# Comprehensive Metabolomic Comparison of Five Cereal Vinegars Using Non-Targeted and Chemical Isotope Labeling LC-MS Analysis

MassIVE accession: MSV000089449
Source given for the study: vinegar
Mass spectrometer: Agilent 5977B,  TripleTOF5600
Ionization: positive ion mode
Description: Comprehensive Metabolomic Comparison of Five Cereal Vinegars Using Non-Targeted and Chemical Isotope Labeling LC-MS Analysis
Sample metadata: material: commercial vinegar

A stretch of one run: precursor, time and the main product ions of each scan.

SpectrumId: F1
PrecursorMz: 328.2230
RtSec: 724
mass: [67.058,69.071,70.067,77.046,125.074,141.105,144.071,154.066,155.977,158.098,160.132,163.997,167.039,168.082,169.084,169.098,169.136,171.080,178.118,184.129,186.131,196.071,209.052,222.152,246.177,254.052,257.181,257.190,257.206,305.068]
intensity: [18.8,3.8,100.0,6.0,7.7,25.9,2.8,8.5,2.9,10.1,21.8,11.8,3.0,17.9,6.0,31.3,9.0,9.0,6.1,21.8,25.0,6.4,10.0,13.7,10.8,14.6,27.6,7.4,3.7,16.0]

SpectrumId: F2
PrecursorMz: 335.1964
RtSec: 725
mass: [55.057,70.066,71.049,84.062,93.074,99.047,103.056,107.082,119.083,120.080,124.081,133.107,142.088,149.060,152.064,157.085,166.085,205.092,219.116,271.178,317.184]
intensity: [24.9,89.2,3.5,7.7,12.1,64.7,21.3,4.3,4.6,89.6,18.7,9.7,70.0,23.0,15.5,21.0,100.0,6.0,24.8,6.9,37.4]

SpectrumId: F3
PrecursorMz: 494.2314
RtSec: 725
mass: [70.069,136.081,151.076,209.082,318.055,378.088,420.151,476.180,476.267,477.192,477.221,494.226]
intensity: [2.8,1.0,2.1,1.2,1.5,9.0,12.0,1.8,3.7,22.9,1.8,100.0]

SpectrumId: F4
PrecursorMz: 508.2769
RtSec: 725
mass: [55.061,72.081,86.098,110.074,120.087,143.120,155.077,166.086,171.115,212.103,230.105,230.115,236.150,268.110,279.095,297.192,315.191,315.208,343.186,343.204,490.157,490.227,508.275]
intensity: [3.3,11.4,68.6,14.1,34.4,32.2,83.6,23.1,17.6,91.3,6.8,37.4,51.6,22.0,22.4,38.6,47.7,83.5,24.9,41.5,29.7,79.3,100.0]

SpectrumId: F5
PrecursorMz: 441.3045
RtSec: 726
mass: [70.068,86.097,87.097,120.087,158.100,160.115,166.083,177.065,199.182,215.133,215.149,227.170,227.190,229.153,292.133,326.244,328.222]
intensity: [24.8,18.3,7.4,13.0,5.0,5.0,2.5,5.3,29.3,20.3,5.8,20.9,8.9,100.0,10.1,10.7,3.6]

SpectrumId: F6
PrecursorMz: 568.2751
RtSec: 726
mass: [70.067,112.088,116.069,120.081,181.085,198.109,211.151,213.120,217.133,227.079,229.154,245.124,354.211,356.167,360.179,360.198,425.212,425.221,425.295,453.207,471.207,550.199,550.278]
intensity: [17.1,4.8,8.9,10.2,2.0,6.0,3.7,100.0,13.6,2.3,8.4,17.3,7.6,3.8,13.3,26.1,7.8,4.1,6.2,8.6,3.3,5.9,2.4]

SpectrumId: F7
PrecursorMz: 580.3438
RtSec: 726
mass: [70.066,84.050,86.099,129.065,166.089,167.085,195.074,197.129,209.104,210.085,240.102,296.155,301.093,302.148,324.177,325.175,325.188,353.176,367.190,367.215,438.268,438.292,466.259,466.282,545.156,580.342]
intensity: [20.9,3.0,26.2,2.5,8.4,2.8,18.2,3.1,6.3,22.1,35.4,15.0,7.6,3.8,11.8,3.9,7.8,100.0,31.3,12.5,41.0,13.7,96.0,9.4,10.2,10.5]

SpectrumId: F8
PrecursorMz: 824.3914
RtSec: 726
mass: [146.092,181.095,208.111,209.090,217.131,226.116,239.110,240.097,245.125,257.123,263.134,292.127,336.183,337.147,354.171,360.186,368.162,373.170,437.213,438.196,448.192,456.240,465.206,473.233,501.238,562.263,612.230,616.297,664.305,681.330,692.277,709.322,824.383]
intensity: [5.1,3.4,2.7,6.2,8.5,3.1,4.8,7.4,10.3,14.9,3.9,3.1,2.0,27.9,16.4,15.1,2.0,2.6,10.2,2.2,3.0,5.4,60.9,2.3,2.1,22.2,2.3,4.0,8.1,30.0,2.6,100.0,76.4]

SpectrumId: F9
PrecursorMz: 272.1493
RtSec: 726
mass: [55.938,56.055,84.041,84.050,108.079,126.091,130.048,154.083,167.033,172.098,200.090,244.110]
intensity: [2.6,2.6,5.1,2.4,11.6,40.3,5.4,100.0,4.4,6.8,26.0,5.4]

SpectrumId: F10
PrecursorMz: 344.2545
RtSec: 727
mass: [55.058,72.083,86.098,132.101,185.164,213.157,231.167,263.146,303.054]
intensity: [6.5,54.7,70.6,4.7,100.0,27.7,19.6,3.5,2.8]

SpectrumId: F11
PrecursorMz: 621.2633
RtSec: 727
mass: [169.059,231.072,249.083,331.138,332.118,359.129,360.111,377.140,474.193,575.266,619.278,621.262]
intensity: [0.6,2.3,0.8,7.0,1.6,2.7,2.3,12.7,29.0,2.2,1.3,100.0]

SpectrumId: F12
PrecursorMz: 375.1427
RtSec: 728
mass: [70.068,116.070,120.080,121.081,137.060,161.059,165.067,167.086,181.067,182.076,188.047,193.064,203.071,210.068,221.058,225.088,227.078,232.114,238.059,249.091,251.061,253.085,255.065,267.105,270.090,277.095,285.111,295.103,297.111,299.128,309.094,309.112,327.119,327.134,345.145,375.139]
intensity: [8.7,12.5,6.0,9.8,18.9,33.2,11.4,5.5,12.8,12.4,10.1,9.3,17.4,9.7,34.4,21.9,7.4,13.0,16.0,8.7,5.8,55.0,11.7,11.0,7.5,8.1,100.0,5.3,16.3,5.3,10.2,11.3,44.6,18.1,8.0,14.2]

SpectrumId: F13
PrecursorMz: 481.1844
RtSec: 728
mass: [86.099,122.030,137.059,161.057,165.073,166.088,175.065,179.067,194.075,209.057,221.056,225.088,235.082,253.079,253.090,265.087,270.140,279.168,283.109,285.116,297.113,298.129,309.100,316.138,316.160,326.091,326.101,327.114,332.119,401.133,421.126,421.156,433.158,433.190,435.191,481.178]
intensity: [14.2,5.6,100.0,5.2,7.9,4.4,4.5,3.6,11.9,3.9,6.1,9.2,4.2,9.8,6.5,24.9,9.0,8.0,4.6,23.5,56.1,3.5,9.0,9.7,3.6,7.4,3.7,4.9,5.0,6.8,4.2,8.4,10.6,8.5,5.7,35.9]

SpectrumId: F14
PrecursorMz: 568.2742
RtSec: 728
mass: [70.067,71.070,72.081,73.085,84.045,91.054,116.073,120.080,129.068,170.121,181.100,191.082,195.069,209.102,213.122,217.128,229.154,230.159,240.102,241.090,245.126,294.185,311.174,329.244,340.178,354.215,360.196,425.193,425.223,453.209,550.202,550.282,568.280]
intensity: [36.4,2.7,5.2,2.2,2.7,3.1,9.1,16.6,3.7,4.2,7.4,2.7,2.7,3.7,100.0,15.3,75.0,37.2,10.0,4.0,21.2,3.3,3.4,3.5,10.7,14.0,50.9,4.0,4.0,11.7,6.1,3.0,10.8]

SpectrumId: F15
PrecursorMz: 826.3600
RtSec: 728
mass: [70.067,120.082,181.095,199.107,209.093,217.134,227.102,244.133,245.113,324.152,328.161,337.153,338.151,346.175,356.151,356.171,374.170,425.215,453.202,465.195,466.199,467.205,471.208,483.180,536.250,554.260,582.249,618.281,679.303,710.322,711.316,711.355,808.385,826.363]
intensity: [5.1,3.6,2.1,5.2,2.9,2.8,22.2,2.0,39.3,1.6,3.4,1.9,1.9,6.9,3.5,3.3,20.6,6.1,20.3,3.6,2.3,2.0,34.3,2.0,3.5,10.3,70.5,13.9,2.7,3.3,5.3,2.7,2.3,100.0]

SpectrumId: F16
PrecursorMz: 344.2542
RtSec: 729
mass: [55.058,70.069,72.083,86.098,132.102,185.165,213.160,231.171,247.168]
intensity: [8.0,3.2,64.8,97.6,5.2,100.0,39.7,18.0,2.0]

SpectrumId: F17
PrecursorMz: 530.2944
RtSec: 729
mass: [70.066,70.073,136.082,141.099,169.136,176.011,187.065,197.084,197.129,263.138,268.154,268.178,298.170,314.108,334.161,334.185,368.153,512.289]
intensity: [6.4,3.2,4.5,4.5,31.0,5.1,10.4,5.4,10.7,100.0,3.1,6.3,3.3,10.2,10.5,33.2,14.7,13.0]

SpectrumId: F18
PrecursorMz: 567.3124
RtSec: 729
mass: [70.066,72.084,84.047,129.065,183.152,195.078,212.100,229.154,240.100,311.175,328.204,328.230,339.163,355.116,436.231]
intensity: [12.8,2.0,3.1,3.7,2.8,2.0,4.8,100.0,11.9,6.4,3.0,5.8,9.1,3.5,3.5]

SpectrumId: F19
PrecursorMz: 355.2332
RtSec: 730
mass: [56.049,70.065,79.054,84.048,84.082,86.098,96.044,105.067,125.001,129.063,131.120,165.071,168.864,184.083,197.131,199.146,225.136,240.106,250.951,250.970,251.113,267.003,270.100]
intensity: [2.1,3.5,4.9,15.2,3.9,100.0,6.8,5.7,6.2,7.1,8.7,3.6,7.2,3.8,62.8,17.6,8.3,2.1,4.4,2.2,13.1,18.1,28.4]

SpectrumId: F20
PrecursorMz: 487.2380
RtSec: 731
mass: [70.067,84.045,115.085,129.069,195.084,198.125,200.131,209.091,226.119,233.119,233.135,261.125,263.140,263.160,323.172,330.163,341.193,411.139,451.240]
intensity: [26.7,19.5,22.8,4.8,29.7,53.8,24.0,18.4,38.4,13.0,29.2,10.3,100.0,20.7,22.9,7.7,7.9,8.6,27.1]

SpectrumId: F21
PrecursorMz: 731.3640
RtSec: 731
mass: [70.068,130.054,209.093,217.139,245.109,245.123,263.136,356.149,358.169,370.199,373.161,377.220,468.220,487.235,487.263,549.167,603.320,616.276,616.288,641.217,713.296,731.370]
intensity: [0.8,2.2,2.1,8.3,5.4,3.1,2.4,4.6,2.8,2.8,3.8,3.8,2.1,6.5,1.6,2.3,1.2,6.1,3.7,1.2,5.3,100.0]

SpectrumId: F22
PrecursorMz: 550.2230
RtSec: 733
mass: [139.036,140.042,268.092,269.105,286.105,286.198,287.109,509.184]
intensity: [7.5,2.6,3.7,4.5,72.0,2.0,100.0,4.2]

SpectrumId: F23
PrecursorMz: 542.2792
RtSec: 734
mass: [70.068,72.084,86.093,86.102,136.087,166.086,186.114,189.128,199.177,209.089,221.093,229.156,230.155,241.077,272.061,305.097,349.115,354.172,355.173,383.092,395.179,405.143,439.221,439.239,467.227,467.246,467.260,480.131,524.263,524.308,524.332,542.283]
intensity: [14.7,3.0,10.6,11.4,4.1,4.5,9.6,12.1,2.5,2.5,10.4,15.9,10.6,2.7,8.7,9.2,16.4,57.7,3.3,6.9,7.0,10.6,3.7,12.9,18.9,15.1,3.8,15.4,12.0,12.0,16.1,100.0]

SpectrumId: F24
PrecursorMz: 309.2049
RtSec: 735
mass: [67.062,70.066,71.052,72.084,77.042,81.067,82.068,89.037,91.053,95.089,99.044,103.054,117.031,120.082,123.081,133.062,136.080,145.025,147.048,149.065,166.084,177.053,218.121,263.146,264.110,264.126,291.165]
intensity: [4.4,4.5,15.9,6.9,7.1,19.4,2.4,2.5,18.0,7.9,56.1,13.7,26.2,100.0,4.5,9.3,25.1,13.0,6.5,29.6,53.8,53.7,15.9,13.1,17.5,6.6,9.2]

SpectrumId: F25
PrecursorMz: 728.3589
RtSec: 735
mass: [70.067,130.053,147.075,226.125,227.098,233.127,239.128,244.129,322.178,322.199,325.100,360.187,457.242,457.259,465.265,471.214,485.248,493.209,504.219,504.248,613.248,711.383,728.350]
intensity: [5.5,3.4,7.5,3.9,7.9,10.4,5.1,100.0,6.6,2.4,2.1,2.5,2.8,4.2,8.5,2.8,5.2,3.5,8.8,33.4,2.6,2.1,55.5]

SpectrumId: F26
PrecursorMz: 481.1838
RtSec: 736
mass: [72.083,120.082,122.034,137.060,165.070,179.085,181.059,193.069,194.080,221.048,221.063,221.104,222.077,223.138,233.062,237.087,253.086,259.098,265.087,267.108,277.070,285.112,293.093,297.110,327.120,337.081,345.129,389.136,401.130,413.132,421.172,433.150,433.178]
intensity: [3.2,3.1,3.1,100.0,3.6,3.7,5.0,6.5,3.9,2.8,11.8,5.5,9.0,5.6,4.3,8.6,11.9,3.0,12.1,4.6,7.8,31.5,3.2,41.8,3.4,3.4,3.5,8.3,3.7,3.8,7.7,19.4,7.8]

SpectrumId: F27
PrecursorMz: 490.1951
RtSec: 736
mass: [70.066,103.057,106.000,116.069,120.080,167.002,167.097,181.102,209.093,228.072,240.077,247.024,263.135,263.150,264.135,310.145,316.101,368.134,465.182,472.223]
intensity: [62.9,15.7,4.0,64.2,55.0,20.0,10.0,62.4,8.4,23.3,6.0,18.2,65.5,12.5,43.9,13.6,13.7,29.7,100.0,33.6]

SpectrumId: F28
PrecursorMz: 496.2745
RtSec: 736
mass: [70.067,183.150,229.155,365.200,450.276,478.233,496.277]
intensity: [17.8,4.9,100.0,2.8,4.6,7.9,12.1]

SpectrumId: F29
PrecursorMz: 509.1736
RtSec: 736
mass: [70.067,72.086,136.004,138.019,170.122,188.044,213.120,219.046,240.072,247.038,249.056,255.091,257.098,301.086,339.099,339.118,350.110,368.137,379.188,398.150,465.191,491.161,509.171]
intensity: [1.2,0.7,1.3,1.0,1.4,1.3,14.4,0.8,0.9,2.2,4.4,2.6,4.2,5.3,1.0,1.0,1.0,1.1,2.2,1.1,28.0,0.6,100.0]

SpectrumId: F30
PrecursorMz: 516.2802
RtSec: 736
mass: [70.067,103.051,116.072,120.080,137.061,181.094,209.093,217.128,229.097,262.062,262.287,263.137,265.092,285.102,285.121,297.107,307.102,308.086,309.137,327.119,328.165,351.113,421.165,451.191,470.185,470.229,471.215,496.156,496.183]
intensity: [19.0,2.1,12.5,19.4,13.3,15.6,7.8,3.1,2.5,2.7,4.1,100.0,2.0,2.8,2.8,4.3,2.2,2.9,2.9,2.3,9.4,2.3,3.4,3.5,2.7,3.6,40.4,2.8,12.5]

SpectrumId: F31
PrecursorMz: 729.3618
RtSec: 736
mass: [70.066,71.066,130.048,147.077,226.107,239.134,240.094,244.127,245.132,322.188,323.176,331.166,356.167,360.186,360.213,458.229,472.200,493.210,504.244,505.221,505.251,505.274,613.261,691.292]
intensity: [8.8,3.8,8.5,7.3,9.0,6.9,4.6,100.0,44.5,2.7,8.1,10.9,11.3,14.2,8.5,9.6,9.8,21.6,16.8,37.0,13.5,20.2,11.1,3.9]

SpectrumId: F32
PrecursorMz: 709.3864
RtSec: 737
mass: [70.069,84.050,86.101,101.070,129.064,167.083,167.091,175.119,183.151,211.142,212.098,222.096,240.094,240.107,245.176,257.120,263.137,294.199,335.166,340.158,342.236,351.117,368.163,383.219,452.286,465.186,465.217,470.293,493.211,509.193,525.116,550.300,578.288,581.298,645.193,691.373]
intensity: [4.9,2.3,2.3,2.5,11.5,3.3,2.2,2.2,43.1,17.2,9.2,3.8,13.1,4.6,5.3,5.4,8.2,4.3,3.1,9.3,63.7,2.4,69.5,8.3,19.8,7.3,34.6,12.8,15.0,3.8,5.8,61.4,100.0,6.1,6.4,8.9]

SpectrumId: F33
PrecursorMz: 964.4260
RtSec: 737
mass: [346.139,396.155,493.204,494.209,964.418]
intensity: [2.7,3.4,95.8,100.0,33.0]

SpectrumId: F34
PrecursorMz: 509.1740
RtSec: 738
mass: [70.067,72.082,138.019,170.117,188.039,197.127,198.116,213.121,219.045,225.198,247.031,247.050,249.060,255.085,256.067,280.169,297.169,297.184,301.077,312.194,321.099,351.110,354.141,360.170,367.251,368.127,382.122,447.181,447.235,453.668,463.168,463.195,465.184,491.183,507.523,509.171]
intensity: [3.5,1.8,3.6,2.5,3.5,1.7,5.7,20.7,2.6,2.0,4.7,1.7,2.6,6.8,1.7,2.7,1.4,2.6,1.4,2.4,1.9,4.0,2.5,1.5,1.5,8.0,1.6,4.6,2.3,2.3,2.3,3.5,39.2,3.6,2.4,100.0]

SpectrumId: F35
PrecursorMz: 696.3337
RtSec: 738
mass: [70.067,115.086,120.082,181.099,198.118,209.090,213.126,217.135,226.116,227.097,240.088,244.118,262.142,262.158,263.144,324.152,328.159,341.181,355.173,356.162,373.186,425.205,453.197,457.242,470.243,488.199,488.252,493.218,553.262,553.288,567.300,581.237,581.272,679.284,679.332,696.324]
intensity: [9.3,10.8,10.0,4.6,8.4,7.0,9.7,10.6,60.9,10.6,3.4,3.4,7.0,17.1,3.8,22.0,10.1,44.3,4.1,5.1,53.3,7.1,6.1,6.6,41.2,3.2,25.8,3.2,4.2,9.3,3.9,14.8,100.0,3.8,4.7,55.5]

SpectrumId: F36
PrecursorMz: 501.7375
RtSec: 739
mass: [84.046,86.096,110.070,129.064,135.070,136.074,138.061,174.088,187.152,192.105,212.100,237.110,237.126,240.085,240.096,245.187,247.111,265.119,285.145,310.112,339.094,353.190,363.134,381.138,381.156,382.189,466.169,501.736]
intensity: [5.8,50.5,35.2,4.8,9.7,100.0,9.9,11.1,28.7,90.0,12.2,19.4,22.6,6.5,13.0,36.1,46.1,20.5,14.2,22.1,15.4,31.5,63.9,57.3,81.8,41.0,72.4,9.4]

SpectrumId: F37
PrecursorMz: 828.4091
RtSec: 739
mass: [244.085,258.121,263.136,264.137,300.139,300.169,325.195,327.129,353.186,354.147,354.174,410.202,411.186,458.220,471.218,475.234,475.250,493.193,493.222,494.201,494.222,526.130,539.233,539.259,578.240,596.269,651.325,679.276,680.274,697.286,697.332,792.355,792.435,793.331,810.393,828.403]
intensity: [6.2,3.4,9.4,10.3,5.5,7.8,4.7,4.8,10.9,5.9,4.0,4.8,5.3,9.0,5.7,4.0,3.4,14.6,4.1,9.4,3.5,9.1,16.5,7.3,7.0,16.1,5.4,5.5,4.1,27.7,14.6,4.4,4.4,4.4,100.0,79.2]

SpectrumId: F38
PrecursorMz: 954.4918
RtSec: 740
mass: [86.098,209.094,229.151,240.099,245.177,245.194,263.140,264.153,325.188,353.180,439.272,453.217,466.277,470.242,471.223,471.288,483.197,483.225,484.205,484.238,484.276,484.320,494.201,515.182,516.203,710.357,934.414]
intensity: [2.5,4.4,3.8,6.0,2.6,4.3,100.0,2.1,8.7,27.9,2.3,2.3,2.2,2.6,61.7,2.8,2.9,2.8,2.1,7.2,36.0,4.3,4.7,4.1,9.1,2.5,3.4]

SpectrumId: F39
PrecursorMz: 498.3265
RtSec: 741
mass: [70.068,84.047,86.098,101.074,144.100,145.026,172.116,176.015,177.051,181.100,199.180,209.100,234.109,253.034,254.148,255.135,263.138,265.037,271.049,273.080,322.209,332.062,334.083,355.224,361.278,362.088,377.085,384.096,391.085,445.219,479.124,480.156,480.184,480.281,481.140,481.164]
intensity: [51.5,11.4,11.5,14.2,29.8,17.1,9.3,22.3,37.7,31.0,21.2,30.7,12.2,11.3,56.4,28.3,100.0,14.4,17.5,17.6,39.7,12.9,13.0,38.4,16.8,16.8,31.0,15.6,24.5,14.9,15.5,15.5,23.3,11.6,46.6,38.8]

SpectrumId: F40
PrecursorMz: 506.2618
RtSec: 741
mass: [70.066,71.072,123.058,234.081,235.059,244.132,262.076,263.140,264.138,280.093,327.134,347.161,347.182,375.176,392.186,393.175,395.201,488.174,504.673]
intensity: [16.2,6.2,3.8,5.3,8.0,2.7,21.0,57.2,100.0,66.2,4.7,30.6,9.6,13.4,5.1,79.4,6.9,7.6,11.7]
